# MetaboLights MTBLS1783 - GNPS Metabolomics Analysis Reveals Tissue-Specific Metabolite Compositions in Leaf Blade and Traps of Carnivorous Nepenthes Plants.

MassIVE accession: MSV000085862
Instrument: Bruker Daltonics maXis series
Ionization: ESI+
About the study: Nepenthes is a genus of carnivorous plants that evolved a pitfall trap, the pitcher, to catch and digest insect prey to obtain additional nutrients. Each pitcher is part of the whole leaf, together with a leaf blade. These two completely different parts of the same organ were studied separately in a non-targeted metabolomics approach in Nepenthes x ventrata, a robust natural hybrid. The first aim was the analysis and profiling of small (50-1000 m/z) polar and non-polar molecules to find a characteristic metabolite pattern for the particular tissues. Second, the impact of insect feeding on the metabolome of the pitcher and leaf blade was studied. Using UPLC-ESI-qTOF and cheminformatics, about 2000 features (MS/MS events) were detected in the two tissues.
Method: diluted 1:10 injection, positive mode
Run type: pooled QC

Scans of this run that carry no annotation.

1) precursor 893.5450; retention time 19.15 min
strong (>30%): 539.2413
medium (5-30%): 540.2446 583.2354 615.2575 893.5576
weak (<5%): 197.0815 208.0005 216.9203 470.2189 483.0976 537.2185 539.3116 539.3589 540.3130 541.2438 542.2503 543.2116 555.2289 570.2486 612.4537 614.2502 616.2584 617.2650

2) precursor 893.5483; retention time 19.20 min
strong (>30%): 539.2408 540.2455
medium (5-30%): 541.2458 615.2651 893.5560
weak (<5%): 269.8508 355.0653 497.2395 527.2104 538.2429 542.2227 570.2639 571.2734 583.2325 584.2396 614.2528 616.2587 760.9602 891.7632

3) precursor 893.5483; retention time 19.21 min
strong (>30%): 539.2419 540.2460
medium (5-30%): 541.2495 615.2599 893.5612
weak (<5%): 510.2128 528.2160 538.2307 542.2548 555.2302 571.2687 583.2350 584.2390 614.2493 616.2639 617.2599

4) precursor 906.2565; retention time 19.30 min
strong (>30%): 147.0663 207.0361 221.0849 222.0848 239.0938 281.0526 299.0601 341.0220 355.0693 429.0902 430.0922 431.0896 906.2581
medium (5-30%): 73.0462 90.9732 225.0401 240.0985 242.0912 268.0012 295.1060 342.0180 355.1111 356.0720 359.0305 415.0340 418.9971 489.0526 490.0641

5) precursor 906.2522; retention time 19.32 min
strong (>30%): 73.0468 221.0844 225.0422 281.0495 341.0197 355.0709 429.0860 430.0868 906.2601
medium (5-30%): 147.0687 149.0463 167.0568 207.0275 222.0862 223.0839 239.0963 282.0537 299.0654 342.0244 344.9797 356.0725 359.0326 361.0262 400.9842 402.9773 415.0384 420.9882 475.0079

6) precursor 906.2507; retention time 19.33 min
strong (>30%): 147.0652 207.0323 221.0859 281.0523 299.0614 341.0161 355.0707 429.0883
medium (5-30%): 73.0466 148.0664 149.0485 167.0589 222.0866 225.0419 239.0968 267.0019 295.1061 342.0197 343.0149 357.0687 359.0326 360.0297 400.9856 415.0369 416.0348 430.0952 489.0548 906.2592

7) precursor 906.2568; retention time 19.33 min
strong (>30%): 147.0667 221.0835 225.0390 239.0974 341.0187 355.0679 429.0904
medium (5-30%): 73.0467 120.0206 149.0450 165.0720 167.0560 207.0346 266.9997 281.0536 282.0504 285.0085 299.0618 341.0469 342.0197 356.0766 357.0674 359.0304 401.9850 418.9905 430.0903 475.9980 555.2142

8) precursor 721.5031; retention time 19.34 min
strong (>30%): 59.0608 721.5009
medium (5-30%): 50.0229 59.0405 165.0627 172.9834 240.9702 251.0860 383.1733 464.3650 513.0016 593.3868 599.0282 703.3601

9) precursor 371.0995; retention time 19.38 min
strong (>30%): 73.0468 129.0543
medium (5-30%): 71.0851 74.0466 83.0482 91.0572 101.0579 111.0426 133.0130 135.0793 200.1585 206.1242 208.0265 209.0283 209.1150 223.0283 250.9629 266.9987 267.9995 268.9771 278.9767 282.0536 282.0881 285.0093 355.0717 356.0701 357.0684 358.0744

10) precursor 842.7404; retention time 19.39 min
strong (>30%): 223.0629 281.0519 297.0824 299.0617 355.0694 356.0687 371.1024 372.1011 445.1219
medium (5-30%): 73.0462 207.0305 224.0664 225.0430 267.0006 268.9962 282.0498 283.0475 285.0091 298.0867 341.0199 357.0651 358.0672 359.0294 373.0992 415.0379 429.0876 430.0895 446.1188

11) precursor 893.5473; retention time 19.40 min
strong (>30%): 539.2408 540.2407
medium (5-30%): 126.0610 240.9834 332.8490 524.2200 541.2433 570.2571 583.2449 615.2628 616.2706
weak (<5%): 225.0441 420.3846 528.2126 539.3195 539.4111 596.9161 614.2593 776.7202 856.4807

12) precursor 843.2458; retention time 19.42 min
strong (>30%): 73.0472 223.0632 266.9995 281.0508 341.0159 355.0698 356.0713 357.0688 371.0989 372.1008 445.1185
medium (5-30%): 91.0573 149.0457 207.0330 224.0648 225.0422 239.0941 268.9970 282.0539 285.0073 297.0806 298.0835 299.0627 342.0186 359.0298 429.0876 446.1176 447.1206

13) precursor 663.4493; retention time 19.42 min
strong (>30%): 439.2043 495.2626 663.4539
medium (5-30%): 57.0698 59.0600 104.9901 187.1532 241.1426 251.0457 301.0924 327.0754 357.2101 383.1415 384.1462 440.2092 441.1956 496.2741 497.2790 551.3294 607.3909 609.4219
weak (<5%): 226.9473 407.3827 495.3235 514.9105 528.0739 551.4635 611.5662

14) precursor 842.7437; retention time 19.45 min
strong (>30%): 223.0623 266.9977 281.0515 297.0834 299.0643 355.0712 356.0707 359.0266 371.1020 372.1064 445.1186
medium (5-30%): 73.0468 207.0345 221.0872 224.0620 226.0438 282.0519 283.0474 300.0620 341.0207 342.0191 357.0639 358.0698 373.0975 374.0960 429.0859 448.1129 520.1324

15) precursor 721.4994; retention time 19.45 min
strong (>30%): 59.0602
medium (5-30%): 60.0640 183.1000 193.1221 327.1466 347.2931 397.2761 399.2822 429.2955 495.2674 512.7702 721.5073
weak (<5%): 215.9663 431.3256 579.3876 652.3612

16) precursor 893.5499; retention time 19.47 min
strong (>30%): 539.2407 540.2455
medium (5-30%): 245.1454 405.3275 520.2122 538.7953 539.1572 584.2316 614.2448 615.2576 893.5544
weak (<5%): 189.1624 217.0815 341.0188 355.0668 387.0240 435.9080 518.9524 539.9191 540.5765 541.2312 542.2188 583.2288 594.8034 616.2531 653.1454

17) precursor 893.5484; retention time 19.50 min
strong (>30%): 539.2432 540.2455 615.2618 893.5596
medium (5-30%): 70.0718 265.2504 339.0423 374.0883 430.9384 498.4329 508.7189 539.3117 541.2415 542.2366 572.2729 583.2141 616.2562 619.3320 792.5765 837.8625
weak (<5%): 200.9645 302.2832 371.9073 538.5405

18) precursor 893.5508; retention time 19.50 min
strong (>30%): 539.2405 540.2449
medium (5-30%): 125.0581 128.9559 133.0864 259.1268 355.0680 371.0957 539.2955 541.2485 555.2318 615.2593 616.2585 893.5547
weak (<5%): 172.9812 269.9487 307.1726 407.8785 488.8676 538.2350 539.5443 540.7915 541.2118 542.2332 557.2561 583.2135 615.0640 846.6805

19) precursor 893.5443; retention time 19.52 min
strong (>30%): 539.2450 540.2454 615.2623
medium (5-30%): 59.0592 213.0541 226.9522 374.0961 539.8771 540.0013 541.2438 571.3244 583.2375 616.2487 617.2678 893.5555
weak (<5%): 109.0989 259.0876 291.9601 336.9478 371.0950 537.1826 537.4197 541.1572 557.2479 584.2428 614.2482 623.3812 785.5945

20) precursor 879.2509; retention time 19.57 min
strong (>30%): 223.0641 281.0517 297.0825 341.0179 355.0695 356.0730 371.1014 372.1031
medium (5-30%): 73.0471 147.0644 149.0450 221.0843 224.0668 225.0430 239.0948 267.0005 282.0524 283.0485 285.0097 299.0612 342.0167 343.0154 357.0643 359.0267 373.0992 429.0920 445.1169 446.1209

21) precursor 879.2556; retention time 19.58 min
strong (>30%): 223.0640 281.0506 299.0611 341.0158 355.0701 356.0720 357.0685 371.1005 372.1011 445.1193
medium (5-30%): 73.0461 207.0323 224.0642 225.0435 266.9988 267.9993 282.0531 285.0107 297.0809 298.0846 300.0620 342.0183 343.0150 359.0270 373.1006 429.0880 446.1219 447.1194

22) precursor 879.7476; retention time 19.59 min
strong (>30%): 73.0467 223.0635 266.9986 281.0506 297.0822 341.0187 355.0697 356.0717 371.1004 372.1013
medium (5-30%): 91.0572 147.0663 149.0448 207.0302 225.0437 282.0504 283.0496 285.0093 299.0622 301.0599 342.0181 357.0657 359.0281 373.0976 429.0890 430.0893 445.1201 446.1226

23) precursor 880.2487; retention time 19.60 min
strong (>30%): 223.0638 281.0518 355.0695 356.0706 371.1018
medium (5-30%): 73.0465 147.0664 207.0323 224.0645 225.0587 266.9984 282.0512 283.0498 285.0086 297.0812 299.0612 301.0629 341.0186 342.0187 357.0675 358.0687 359.0274 372.1020 373.1001 429.0893 431.0852 445.1193 446.1233

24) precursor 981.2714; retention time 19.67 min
strong (>30%): 149.0431 207.0312 221.0867 281.0504 299.0630 341.0151 355.0704 356.0662 357.0626 359.0309 415.0367 429.0881
medium (5-30%): 73.0469 147.0645 167.0564 225.0445 239.0983 282.0523 283.0521 295.1035 300.0694 301.0601 342.0210 360.0331 416.0334 430.0901 431.0883 503.1117

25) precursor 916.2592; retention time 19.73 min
strong (>30%): 223.0638 281.0514 355.0697 371.1009 372.1018 445.1190
medium (5-30%): 73.0468 147.0663 207.0305 225.0439 266.9975 267.9992 282.0539 283.0467 285.0100 297.0819 299.0635 300.0617 341.0168 342.0189 356.0710 357.0701 359.0265 373.0978 429.0890 430.0937 431.0831 446.1175

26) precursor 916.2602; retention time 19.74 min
strong (>30%): 73.0467 223.0639 281.0504 297.0834 299.0613 341.0179 355.0710 356.0701 371.1015 372.1017
medium (5-30%): 207.0307 221.0844 225.0432 225.0615 266.9980 282.0517 285.0108 298.0825 301.0587 342.0176 357.0683 358.0699 359.0292 373.0988 429.0917 430.0893 445.1183 446.1170

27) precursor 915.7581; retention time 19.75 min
strong (>30%): 223.0640 281.0510 297.0829 355.0701 356.0717 371.1024 372.1022 445.1182
medium (5-30%): 73.0471 147.0654 207.0326 224.0631 225.0552 266.9993 282.0493 285.0104 298.0818 299.0619 300.0667 341.0186 342.0193 343.0149 357.0673 358.0693 359.0305 373.1028 429.0893 446.1190

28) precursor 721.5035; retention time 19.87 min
strong (>30%): 59.0605
medium (5-30%): 60.0640 125.0971 172.9816 199.9038 205.0403 226.9482 230.9438 230.9752 266.9952 276.1234 290.9322 309.0244 342.1616 394.1321 426.1890 439.8572 445.1199 496.2595 719.4265 719.5372
weak (<5%): 133.9823 200.9547 582.8645 631.5202 663.4460

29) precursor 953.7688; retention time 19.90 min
strong (>30%): 223.0630 281.0518 297.0821 341.0174 355.0694 356.0693 357.0694 359.0294 371.1017 372.1029 429.0886
medium (5-30%): 73.0463 147.0664 207.0311 225.0411 225.0636 266.9981 282.0533 283.0494 285.0077 299.0609 342.0215 373.1006 415.0390 430.0911 445.1207 446.1187 447.1155

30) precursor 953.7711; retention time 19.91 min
strong (>30%): 223.0645 281.0521 355.0697 371.1017
medium (5-30%): 73.0475 147.0657 207.0339 224.0661 225.0423 266.9993 282.0524 285.0073 297.0831 298.0828 299.0608 300.0650 341.0168 356.0721 357.0674 359.0289 372.1010 373.0995 415.0388 429.0878 430.0899 431.0864 445.1201 446.1232

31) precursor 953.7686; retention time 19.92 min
strong (>30%): 223.0633 281.0506 355.0698 371.1012
medium (5-30%): 73.0468 147.0651 207.0321 221.0846 225.0411 239.0966 266.9990 282.0536 283.0495 285.0086 297.0824 298.0850 299.0631 341.0187 356.0697 357.0680 359.0300 372.1035 373.1008 429.0881 430.0909 445.1202 446.1224 447.1174

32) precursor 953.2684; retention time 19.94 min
strong (>30%): 223.0640 355.0703 356.0716 371.1017 372.1012
medium (5-30%): 73.0460 147.0660 207.0322 221.0835 224.0637 225.0422 267.0000 281.0506 282.0513 285.0106 297.0824 299.0611 341.0183 342.0147 357.0677 359.0285 373.0985 429.0881 430.0907 431.0907 445.1213 446.1214 447.1174

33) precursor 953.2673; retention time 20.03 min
strong (>30%): 73.0462 223.0647 267.0038 281.0494 297.0814 299.0626 341.0192 355.0699 356.0685 371.0988
medium (5-30%): 147.0646 148.0644 225.0440 281.0865 282.0522 284.0480 285.0109 342.0178 357.0712 359.0235 372.1030 373.1044 415.0377 429.0890 431.0851 445.1201 446.1191 447.1227

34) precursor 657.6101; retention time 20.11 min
strong (>30%): 657.6193
medium (5-30%): 59.0615 235.1336 383.3062 410.3149 421.2111 426.9494 444.1229 451.1274 482.2586 485.1965 640.4493

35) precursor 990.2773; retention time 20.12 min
strong (>30%): 341.0192 355.0700 356.0706 371.1015
medium (5-30%): 73.0469 91.0562 147.0645 207.0332 221.0847 223.0649 225.0432 267.0011 281.0516 282.0532 285.0083 297.0803 299.0636 342.0201 357.0670 359.0305 372.1030 373.1000 429.0885 430.0904 431.0868 445.1197 446.1199 447.1186

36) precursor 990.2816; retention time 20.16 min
strong (>30%): 223.0637 281.0504 355.0700 371.1004 445.1204
medium (5-30%): 73.0463 147.0664 221.0827 224.0621 225.0625 267.0014 282.0528 297.0808 299.0620 300.0616 341.0187 342.0172 343.0146 356.0712 357.0682 358.0661 359.0302 372.1019 373.1018 415.0363 429.0896 431.0864 446.1215

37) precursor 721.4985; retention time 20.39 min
strong (>30%): 59.0606
medium (5-30%): 80.9467 95.0876 120.9880 163.0794 174.9409 214.9085 214.9721 227.1150 241.9713 247.2055 254.9869 329.2813 371.2172 372.1667 375.1523 386.9306 396.9547 401.0064 485.8793 510.4617 574.8582 652.2885 685.6953 719.6115

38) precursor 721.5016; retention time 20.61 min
strong (>30%): 59.0611
medium (5-30%): 60.0633 90.8798 133.0224 172.9750 256.9568 266.9940 274.1938 363.2524 366.9137 495.2672 721.4987
weak (<5%): 287.9693 543.9830

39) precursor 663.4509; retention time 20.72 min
strong (>30%): 57.0697 439.2021 495.2666 496.2688 663.4586
medium (5-30%): 86.0678 142.9950 157.0562 200.9493 284.1910 327.0761 363.1718 383.1429 384.1479 405.0883 440.2071 441.2101 497.2708 497.3131 534.8762 548.8085 551.3301 552.3431 554.3632 599.3819 608.4090 609.3880 610.4030

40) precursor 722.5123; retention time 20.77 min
strong (>30%): 59.0601
medium (5-30%): 103.0377 107.0844 225.1981 230.9411 240.9595 299.0613 339.8195 365.6876 397.2781 399.2649 441.2224 448.9214 478.0556 478.8508 496.2758 515.2306 539.1227 552.3284 608.3298 633.8057 637.2551 703.6469 722.5054
weak (<5%): 225.1427

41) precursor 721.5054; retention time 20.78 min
strong (>30%): 59.0609
medium (5-30%): 90.9760 127.0796 165.1259 218.9489 226.9524 227.2026 228.9547 254.9522 325.1433 361.2772 379.2413 382.1295 400.3599 438.9238 449.1830 452.0108 495.2686
weak (<5%): 347.2839 355.0690

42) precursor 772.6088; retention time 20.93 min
strong (>30%): 772.6079
medium (5-30%): 72.0926 111.1179 122.9920 149.0475 149.1302 153.0510 158.9647 164.1455 225.1259 226.9514 228.9529 241.1556 244.1524 247.1599 353.0931 362.9347 503.0743 509.4393 516.8840 523.4893 524.4745 525.4867 770.7148

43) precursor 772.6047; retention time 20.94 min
strong (>30%): 772.6092
medium (5-30%): 69.0699 111.1154 210.8717 218.1965 222.9037 225.0429 226.0906 226.9556 246.1941 283.0500 319.3224 419.2095 439.9163 460.9652 468.2209 512.3708 564.0499 661.2155 662.3426 689.2650

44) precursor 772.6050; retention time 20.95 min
strong (>30%): 772.6110
medium (5-30%): 59.0598 95.0843 96.0523 111.1088 111.1232 149.0464 149.1319 151.1416 153.0854 158.9642 197.9743 230.9395 232.8986 240.9639 294.1568 398.2979 495.4407 498.8979 503.0805 511.1689 522.8706 523.4662 755.2515
weak (<5%): 545.4586

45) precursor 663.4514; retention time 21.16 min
strong (>30%): 439.2034 440.2082 495.2656 496.2656
medium (5-30%): 57.0722 86.0949 95.0842 131.0858 147.1152 161.0229 183.0049 234.0792 263.0482 302.9274 307.1160 376.8772 383.1444 384.1397 441.2080 497.2783 518.3229 551.3278 554.4011 604.4061 607.3898 608.3978 613.0101 663.4595

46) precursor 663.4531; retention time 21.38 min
strong (>30%): 383.1396 439.2053 440.2029 495.2642 496.2692 663.4571
medium (5-30%): 57.0714 69.0714 139.0718 179.0713 243.0230 247.2409 254.9799 266.0405 307.1035 315.2633 382.9742 384.1480 394.9003 399.3887 401.1952 441.2076 458.9414 458.9743 459.1175 551.3246 607.3875 608.3914

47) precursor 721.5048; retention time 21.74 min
strong (>30%): 59.0605
medium (5-30%): 60.0629 139.0756 248.8816 294.9308 360.9359 388.9885 392.0952 477.1965
weak (<5%): 203.0632 277.2118 291.0496 658.0280

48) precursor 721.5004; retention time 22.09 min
strong (>30%): 59.0608
medium (5-30%): 95.0832 226.9540
weak (<5%): 161.1312 218.9186 223.8730 227.2020 258.0067 351.9862 551.0831

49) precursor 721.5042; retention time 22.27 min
strong (>30%): 59.0603
medium (5-30%): 60.0564 203.1017 226.9530 242.1560 243.1750 255.0277 255.1839 265.9689 315.0561 315.2121 439.1944 448.9144 721.5125
weak (<5%): 166.0913 186.9959 495.2579

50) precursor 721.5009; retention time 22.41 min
strong (>30%): 59.0613
medium (5-30%): 60.0689 201.1267 235.0511 243.2197 253.2251 261.0995 270.9730 289.1410 296.9367 389.1754 413.0501 423.1768 518.0652 539.1762 550.9197 584.0427 663.4637 664.6725 721.5089
weak (<5%): 398.8880 434.8997 469.0515 605.2892

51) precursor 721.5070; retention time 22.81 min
strong (>30%): 59.0606
medium (5-30%): 53.9282 57.0711 60.0633 89.0608 142.9486 177.1349 182.8989 230.9388 232.8505 240.9671 259.1649 261.0900 317.0984 334.8801 352.8982 377.3040 380.9997 400.2788 428.2144 446.8776 448.9201 466.3824 587.9483 607.4023 659.4901 721.5015
